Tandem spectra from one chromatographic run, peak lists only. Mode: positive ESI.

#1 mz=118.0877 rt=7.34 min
• [118.0865, 100]
• [114.9597, 21]

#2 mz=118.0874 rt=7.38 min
• [118.0870, 100]
• [114.9798, 10]

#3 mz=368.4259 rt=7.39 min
• [368.4265, 100]
• [362.8936, 14]
• [342.8538, 11]
• [324.8864, 15]
• [313.2039, 15]
• [275.8391, 21]
• [207.0517, 16]

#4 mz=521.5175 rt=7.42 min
• [508.4966, 47]
• [508.3360, 5]
• [507.6157, 18]
• [507.5036, 100]
• [504.7253, 12]
• [498.4981, 10]
• [496.8181, 30]
• [481.7259, 16]
• [479.0947, 30]
• [478.0086, 34]
• [456.8132, 43]
• [411.1541, 28]
• [342.9155, 51]
• [311.2007, 31]

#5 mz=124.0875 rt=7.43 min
• [124.1617, 2]
• [124.0876, 100]
• [124.0657, 8]
• [124.0399, 13]
• [123.0965, 8]

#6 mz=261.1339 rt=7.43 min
• [261.1311, 100]
• [250.9272, 12]
• [231.0139, 6]
• [223.9275, 8]
• [212.8755, 9]

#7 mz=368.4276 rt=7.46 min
• [368.4276, 100]
• [320.8116, 11]
• [302.8449, 12]
• [86.0616, 15]

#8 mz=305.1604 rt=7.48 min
• [305.1566, 100]
• [285.2833, 8]
• [280.8994, 6]
• [270.8743, 12]
• [261.8619, 9]
• [257.8650, 8]
• [249.2551, 6]
• [245.8792, 5]
• [215.8912, 5]

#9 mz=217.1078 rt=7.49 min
• [194.9673, 100]
• [151.9372, 12]
• [140.7275, 17]

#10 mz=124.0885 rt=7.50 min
• [124.0874, 100]
• [124.0378, 15]
• [123.0922, 13]

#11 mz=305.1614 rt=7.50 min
• [305.1585, 100]
• [287.2060, 9]
• [281.9195, 13]
• [269.8603, 2]
• [255.8821, 10]
• [245.0324, 13]
• [207.0773, 11]

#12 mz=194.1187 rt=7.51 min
• [194.1185, 100]
• [175.9721, 24]
• [174.9923, 40]
• [166.0848, 46]
• [156.9592, 40]
• [154.1952, 25]
• [151.9398, 31]
• [136.0457, 49]
• [135.0423, 33]
• [133.9292, 42]
• [133.0874, 28]
• [99.0116, 21]

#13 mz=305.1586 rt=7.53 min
• [305.1588, 100]
• [303.1548, 15]
• [281.9634, 2]
• [281.0316, 14]
• [275.8967, 15]
• [262.8898, 14]
• [248.8964, 7]

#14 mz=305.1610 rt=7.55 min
• [303.2884, 86]
• [298.9378, 58]
• [263.3088, 18]
• [230.8891, 70]
• [163.9092, 100]

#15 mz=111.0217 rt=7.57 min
• [107.0127, 99]
• [101.9500, 100]
• [100.0181, 74]

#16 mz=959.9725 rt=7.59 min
• [914.5670, 49]
• [899.2999, 19]
• [865.8476, 100]
• [788.6761, 67]
• [773.1099, 94]
• [750.7639, 88]
• [721.0014, 21]
• [688.8916, 55]
• [627.1105, 35]
• [544.0829, 33]
• [355.1402, 99]
• [307.1163, 88]

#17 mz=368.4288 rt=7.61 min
• [368.4251, 100]
• [352.8055, 12]
• [350.8011, 8]
• [348.8451, 13]
• [331.3040, 5]
• [295.2034, 7]
• [291.2286, 16]
• [288.8743, 3]
• [236.1388, 7]

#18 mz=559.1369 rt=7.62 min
• [559.1340, 100]
• [556.5513, 7]
• [553.1718, 5]
• [498.8242, 1]
• [476.8770, 4]
• [422.8743, 6]
• [378.7892, 8]
• [377.2288, 4]
• [358.0782, 6]
• [310.8488, 8]
• [299.0582, 7]
• [286.8838, 1]
• [242.8487, 4]
• [132.9866, 5]

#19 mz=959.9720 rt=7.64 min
• [959.9696, 100]
• [957.9653, 7]
• [920.7019, 9]
• [896.0790, 15]
• [876.6330, 11]
• [872.5852, 9]
• [848.6129, 9]
• [846.7369, 8]
• [820.0546, 7]
• [772.7830, 9]
• [759.7728, 10]
• [738.0016, 7]
• [703.8556, 14]
• [659.6817, 12]
• [424.7720, 14]
• [268.1199, 11]
• [228.0866, 11]
• [177.1175, 12]

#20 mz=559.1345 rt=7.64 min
• [559.1353, 100]
• [557.3828, 12]
• [539.7376, 14]
• [514.8067, 14]
• [464.7431, 12]
• [405.2146, 8]
• [342.8434, 9]
• [330.8847, 4]
• [241.2252, 17]
• [202.8966, 16]
• [184.8861, 17]

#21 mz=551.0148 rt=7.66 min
• [548.9961, 37]
• [541.5133, 30]
• [538.4832, 38]
• [538.0178, 35]
• [537.0062, 100]
• [535.6630, 34]
• [529.9907, 39]
• [528.9938, 67]
• [527.9960, 94]
• [519.0226, 50]
• [514.7551, 31]
• [480.9937, 43]
• [399.8307, 27]
• [398.8420, 41]
• [384.7382, 30]
• [321.9296, 34]
• [148.0551, 28]
• [95.0074, 38]

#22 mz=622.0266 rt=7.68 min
• [622.0291, 100]
• [558.0172, 9]
• [546.6126, 17]
• [477.9901, 14]
• [463.8354, 17]
• [455.9914, 12]
• [435.0058, 13]
• [415.9757, 16]
• [405.2634, 13]
• [393.9733, 12]
• [351.9511, 15]
• [333.8993, 15]
• [311.1873, 14]
• [290.9346, 16]
• [282.9460, 27]
• [269.9506, 17]
• [250.9155, 20]
• [184.8900, 14]

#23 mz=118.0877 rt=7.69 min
• [118.0881, 100]
• [98.9632, 16]

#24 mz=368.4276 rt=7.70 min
• [351.8289, 96]
• [350.8976, 79]
• [320.9205, 80]
• [313.2165, 63]
• [306.2513, 96]
• [240.9181, 81]
• [162.9975, 100]
• [117.9584, 96]

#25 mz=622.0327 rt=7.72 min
• [622.0306, 100]
• [591.7403, 17]
• [589.7007, 16]
• [575.8467, 12]
• [566.6588, 11]
• [566.4862, 20]
• [558.0161, 13]
• [462.7574, 10]
• [415.9641, 7]
• [393.9892, 13]
• [342.9416, 18]
• [339.3098, 11]
• [329.2051, 18]
• [315.0854, 21]
• [292.9212, 13]
• [267.9399, 20]
• [247.9560, 20]
• [178.9581, 9]

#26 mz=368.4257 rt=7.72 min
• [368.4220, 100]
• [351.8434, 11]
• [345.9555, 5]
• [343.9978, 8]
• [332.8002, 15]
• [258.1142, 14]
• [212.0854, 11]
• [178.8763, 11]
• [90.9764, 10]

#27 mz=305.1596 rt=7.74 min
• [305.1566, 100]
• [217.1613, 10]
• [201.1569, 10]
• [169.1040, 10]

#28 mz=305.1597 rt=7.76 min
• [305.1574, 100]
• [288.9803, 19]
• [279.9137, 14]
• [219.8719, 5]
• [171.0120, 4]

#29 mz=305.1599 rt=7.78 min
• [305.1585, 100]
• [303.1269, 10]
• [281.9062, 9]
• [234.8343, 11]
• [219.0914, 13]
• [195.8664, 11]

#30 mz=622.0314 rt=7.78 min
• [622.0261, 100]
• [602.1465, 19]
• [601.9776, 39]
• [587.1813, 24]
• [573.6489, 22]
• [558.0145, 34]
• [537.7762, 21]
• [478.0184, 20]
• [413.9770, 29]
• [360.7888, 24]
• [352.8185, 32]
• [349.9639, 29]
• [342.7645, 30]
• [311.2954, 29]
• [292.7987, 27]
• [289.9999, 20]
• [267.9446, 26]
• [227.0808, 25]

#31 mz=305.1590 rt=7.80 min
• [305.1634, 100]
• [303.1552, 7]
• [285.8095, 7]
• [223.0450, 8]
• [90.9723, 9]

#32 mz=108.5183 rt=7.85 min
• [108.5189, 100]
• [99.5130, 32]
• [98.0127, 24]

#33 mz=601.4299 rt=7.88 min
• [601.4240, 100]
• [599.4397, 8]
• [564.7254, 8]
• [563.8434, 6]
• [553.8986, 6]
• [538.6352, 7]
• [510.9251, 2]
• [488.8061, 5]
• [478.9113, 7]
• [422.7169, 5]
• [412.3257, 8]
• [336.8625, 8]
• [321.8843, 2]
• [313.2718, 4]
• [260.0861, 9]
• [164.9079, 8]

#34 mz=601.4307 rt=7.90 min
• [601.4288, 100]
• [488.7633, 6]
• [460.1807, 2]
• [452.8001, 9]
• [420.7245, 9]
• [412.8136, 10]
• [400.8540, 7]
• [328.1679, 7]
• [230.9944, 7]

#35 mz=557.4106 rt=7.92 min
• [557.4066, 100]
• [514.6876, 21]
• [512.8170, 17]
• [508.7063, 16]
• [425.7194, 5]
• [334.8215, 16]
• [330.9786, 3]
• [162.9151, 19]

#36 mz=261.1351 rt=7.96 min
• [261.1318, 100]
• [253.9168, 9]
• [243.8791, 6]
• [238.9126, 13]
• [220.0897, 9]
• [161.0890, 6]
• [101.0771, 11]

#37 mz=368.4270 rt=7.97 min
• [368.4256, 100]
• [366.1431, 15]
• [350.8114, 19]
• [320.8610, 19]
• [309.1386, 2]
• [285.1751, 16]
• [240.9065, 13]
• [178.0912, 24]
• [117.1056, 22]

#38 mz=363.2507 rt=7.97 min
• [363.2534, 100]
• [338.8594, 28]
• [330.7645, 14]
• [325.8011, 15]
• [316.9290, 15]
• [314.9022, 12]
• [300.8715, 17]
• [298.8277, 26]
• [253.1367, 21]
• [251.1256, 3]
• [184.8963, 23]
• [139.0010, 18]

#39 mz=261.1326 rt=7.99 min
• [261.1317, 100]
• [243.8776, 4]

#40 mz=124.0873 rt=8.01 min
• [124.1258, 5]
• [124.1118, 9]
• [124.0862, 100]
• [124.0350, 4]
• [123.0911, 14]
• [123.0559, 7]

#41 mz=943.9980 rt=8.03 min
• [943.9966, 100]
• [941.8680, 10]
• [935.8962, 3]
• [928.3546, 10]
• [910.9684, 11]
• [907.0130, 15]
• [895.6645, 10]
• [894.6973, 11]
• [887.5275, 10]
• [881.5907, 7]
• [849.6918, 9]
• [833.5129, 13]
• [828.6112, 5]
• [820.2920, 17]
• [803.5942, 6]
• [667.6570, 5]
• [242.8528, 9]
• [226.8784, 8]

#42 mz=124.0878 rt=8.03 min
• [124.0867, 100]
• [124.0328, 2]
• [124.0165, 1]
• [123.9645, 16]
• [123.0921, 20]

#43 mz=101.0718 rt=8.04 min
• [101.0695, 100]
• [98.0070, 27]

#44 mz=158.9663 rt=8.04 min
• [158.9673, 29]
• [140.9886, 5]
• [140.9662, 36]
• [90.9759, 100]

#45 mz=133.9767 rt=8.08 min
• [133.9739, 57]
• [128.9587, 34]
• [115.9658, 100]
• [91.9655, 18]

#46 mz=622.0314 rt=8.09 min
• [622.0345, 100]
• [620.0930, 15]
• [595.9661, 29]
• [582.9127, 11]
• [558.9435, 10]
• [502.7814, 28]
• [478.0008, 15]
• [466.3644, 16]
• [455.9937, 13]
• [426.7673, 17]
• [409.1929, 18]
• [350.9576, 18]
• [331.9567, 16]
• [291.9372, 35]
• [290.0038, 17]
• [274.9356, 20]
• [271.2061, 21]
• [225.0846, 22]

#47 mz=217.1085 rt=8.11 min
• [189.1313, 9]
• [172.1199, 100]
• [153.9327, 53]
• [151.9349, 82]

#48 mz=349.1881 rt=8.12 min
• [349.1863, 100]
• [286.8180, 16]
• [173.2240, 5]
• [153.0480, 21]
• [149.0953, 15]
• [141.1253, 17]

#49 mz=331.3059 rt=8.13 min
• [331.3057, 100]
• [314.2983, 8]
• [313.2954, 26]
• [310.8536, 9]
• [308.8556, 10]
• [299.0595, 14]
• [276.8793, 12]
• [264.9696, 14]
• [150.9574, 12]
• [139.0750, 9]
• [121.0625, 14]
• [99.0631, 23]
• [83.0853, 21]
• [77.0138, 10]

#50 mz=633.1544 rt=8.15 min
• [633.1517, 100]
• [616.7117, 3]
• [594.6793, 2]
• [458.7052, 3]
• [400.7518, 2]
• [374.0923, 2]
• [373.0949, 3]
• [372.1020, 2]
• [357.0845, 3]
• [355.0832, 2]
• [329.1552, 3]
• [297.0923, 3]
• [282.9899, 3]
• [269.9685, 2]
• [257.9401, 2]
• [224.0666, 3]
• [133.0857, 3]
• [80.9483, 3]

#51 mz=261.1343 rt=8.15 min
• [261.1313, 100]
• [259.1190, 11]
• [202.8973, 13]
• [173.0999, 13]

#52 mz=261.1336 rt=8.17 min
• [261.1325, 100]
• [254.9018, 6]
• [237.8973, 13]
• [219.1279, 7]
• [185.1066, 9]
• [177.1135, 8]
• [176.0796, 10]

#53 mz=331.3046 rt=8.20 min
• [331.3006, 100]
• [321.0825, 13]
• [313.2912, 37]
• [310.0187, 12]
• [308.8945, 12]
• [285.2683, 15]
• [256.8672, 28]
• [251.2746, 9]
• [235.8238, 24]
• [206.8627, 23]
• [206.0058, 22]
• [127.0580, 24]
• [121.1007, 16]
• [117.0729, 26]
• [113.1304, 22]
• [113.0305, 18]
• [106.0841, 22]
• [97.0441, 13]

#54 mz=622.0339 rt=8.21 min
• [622.0327, 100]
• [616.6482, 16]
• [584.8979, 16]
• [577.1199, 13]
• [540.0060, 25]
• [508.8526, 20]
• [455.2559, 27]
• [445.2657, 27]
• [425.1895, 6]
• [344.7613, 14]
• [321.8746, 24]
• [321.0928, 21]
• [284.8191, 9]
• [282.8738, 13]
• [253.1837, 11]
• [194.0538, 25]

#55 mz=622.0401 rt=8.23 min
• [603.9732, 36]
• [584.7075, 24]
• [581.8516, 30]
• [540.0145, 78]
• [477.9864, 50]
• [428.7756, 11]
• [393.9836, 29]
• [391.9788, 73]
• [270.9236, 52]
• [199.8668, 32]
• [190.8979, 100]
• [178.9021, 46]

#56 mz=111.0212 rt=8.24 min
• [109.0192, 100]
• [100.9307, 21]
• [100.0113, 22]
• [97.0112, 91]

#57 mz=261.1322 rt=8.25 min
• [261.3251, 3]
• [261.1766, 8]
• [261.1304, 100]
• [260.1219, 11]

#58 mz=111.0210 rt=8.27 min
• [109.0172, 51]
• [107.0130, 47]
• [106.0164, 63]
• [100.0105, 100]
• [97.0064, 58]
• [79.0001, 70]

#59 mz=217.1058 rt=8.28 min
• [215.1053, 91]
• [198.1039, 100]
• [189.1049, 79]

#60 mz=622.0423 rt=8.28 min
• [601.8932, 43]
• [577.6198, 39]
• [558.0221, 11]
• [548.6651, 46]
• [539.9979, 75]
• [527.5970, 49]
• [497.7290, 50]
• [444.7282, 55]
• [439.1051, 38]
• [386.2137, 80]
• [331.9588, 45]
• [311.2939, 53]
• [292.0025, 79]
• [290.9352, 96]
• [232.9832, 100]
• [228.9058, 99]
• [204.0920, 51]
• [155.1075, 60]

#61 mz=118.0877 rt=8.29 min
• [118.0874, 100]
• [117.9662, 12]
• [117.9578, 13]

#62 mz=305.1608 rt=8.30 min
• [305.1567, 100]
• [286.2815, 7]
• [281.9048, 8]
• [192.8722, 6]
• [150.0298, 9]
• [108.0623, 11]

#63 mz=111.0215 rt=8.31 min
• [109.0187, 100]
• [100.0124, 38]
• [98.0082, 55]
• [79.0022, 78]

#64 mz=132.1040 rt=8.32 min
• [132.1028, 100]
• [124.9640, 34]
• [116.9686, 35]
• [113.8899, 25]
• [112.0164, 42]
• [86.0950, 31]

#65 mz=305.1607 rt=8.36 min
• [305.1599, 100]
• [303.1045, 10]
• [286.0443, 12]
• [251.8855, 11]
• [205.1378, 8]
• [197.9571, 7]
• [184.8870, 7]

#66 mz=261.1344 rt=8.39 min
• [261.1309, 100]
• [255.9203, 6]
• [254.9079, 11]
• [214.0674, 11]
• [168.0756, 9]

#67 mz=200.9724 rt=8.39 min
• [200.9735, 43]
• [182.9603, 20]
• [156.9931, 100]

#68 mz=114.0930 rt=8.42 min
• [114.0907, 100]
• [114.0673, 6]
• [113.0707, 28]

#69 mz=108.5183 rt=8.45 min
• [108.5173, 100]
• [98.0135, 63]

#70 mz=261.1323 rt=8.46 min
• [261.1323, 100]
• [234.8987, 7]
• [209.9020, 10]
• [167.1138, 8]

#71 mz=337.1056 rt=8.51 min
• [337.1060, 100]
• [335.3001, 23]
• [335.2167, 18]
• [321.3139, 15]
• [312.8859, 9]
• [301.2122, 22]
• [266.2553, 22]
• [252.1067, 18]
• [226.9406, 13]

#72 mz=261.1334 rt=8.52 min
• [261.1323, 100]
• [243.9151, 6]
• [243.1172, 7]
• [238.8721, 5]
• [215.9985, 5]
• [90.9736, 5]

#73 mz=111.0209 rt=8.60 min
• [91.0052, 100]

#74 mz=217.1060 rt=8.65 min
• [217.1084, 100]
• [217.0767, 17]
• [216.1230, 55]

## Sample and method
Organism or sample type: Homo sapiens
MS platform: maXis
Preparation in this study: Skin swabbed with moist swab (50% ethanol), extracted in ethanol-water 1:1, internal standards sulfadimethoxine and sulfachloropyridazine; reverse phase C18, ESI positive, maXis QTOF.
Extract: ethanol-water 1:1
Method: C18 reverse phase, ESI positive, maXis
Clinical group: healthy
Material: facial skin swab
Title: Shiseido skin samples
